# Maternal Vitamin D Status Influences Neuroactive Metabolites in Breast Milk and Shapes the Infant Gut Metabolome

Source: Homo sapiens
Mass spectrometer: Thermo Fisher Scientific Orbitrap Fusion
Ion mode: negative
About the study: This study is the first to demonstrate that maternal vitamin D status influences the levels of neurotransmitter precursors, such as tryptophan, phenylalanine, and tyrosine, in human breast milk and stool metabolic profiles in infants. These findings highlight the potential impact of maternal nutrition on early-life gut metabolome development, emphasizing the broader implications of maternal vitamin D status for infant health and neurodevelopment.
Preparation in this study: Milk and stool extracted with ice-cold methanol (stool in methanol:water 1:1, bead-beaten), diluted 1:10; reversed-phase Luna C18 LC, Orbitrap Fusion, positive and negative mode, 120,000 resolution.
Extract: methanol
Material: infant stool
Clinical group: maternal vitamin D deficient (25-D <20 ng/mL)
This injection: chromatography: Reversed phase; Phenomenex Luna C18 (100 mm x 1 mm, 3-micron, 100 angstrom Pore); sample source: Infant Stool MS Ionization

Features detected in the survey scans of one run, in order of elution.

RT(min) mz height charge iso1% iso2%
23.19 100.9335 3.9e4 - - -
23.21 318.9688 1.6e4 - - -
23.21 115.9206 5.8e4 - - -
23.22 112.9855 8.9e4 - - -
23.23 146.9233 2.0e4 - - -
23.24 144.9234 6.6e4 - - -
23.24 293.1792 4.8e4 - - -
23.25 112.9855 9.4e4 - - -
23.25 265.1480 8.4e4 1 16 -
23.25 100.9335 4.0e4 - - -
23.26 117.9286 5.7e4 - - -
23.26 115.9206 5.7e4 - - -
23.29 100.9335 4.2e4 - - -
23.30 117.9286 5.9e4 - - -
23.30 362.9827 3.2e4 - - -
23.30 554.3458 1.7e4 - - -
23.31 318.9905 1.6e4 - - -
23.32 419.3012 3.5e4 1 25 -
23.34 362.9566 3.0e4 - - -
23.35 115.9206 5.2e4 - - -
23.36 100.9335 4.0e4 - - -
23.36 319.2275 3.9e4 - - -
23.37 112.9856 8.3e4 - - -
23.37 117.9286 5.8e4 - - -
23.38 202.0712 1.5e4 - - -
23.40 293.2122 2.7e4 - - -
23.40 442.1658 2.5e4 - - -
23.40 433.2181 1.8e4 - - -
23.41 595.4939 5.2e4 1 43 -
23.41 333.2199 3.4e4 1 19 46
23.41 397.1680 3.5e4 1 19 13
23.41 318.9692 1.7e4 - - -
23.41 355.2018 1.6e4 - - -
23.42 445.1740 2.7e4 1 24 -
23.43 293.1792 4.5e4 - - -
23.44 146.9233 1.6e4 - - -
23.47 117.9286 5.1e4 - - -
23.47 115.9206 5.6e4 - - -
23.47 146.9233 1.9e4 - - -
23.47 318.9905 1.6e4 - - -
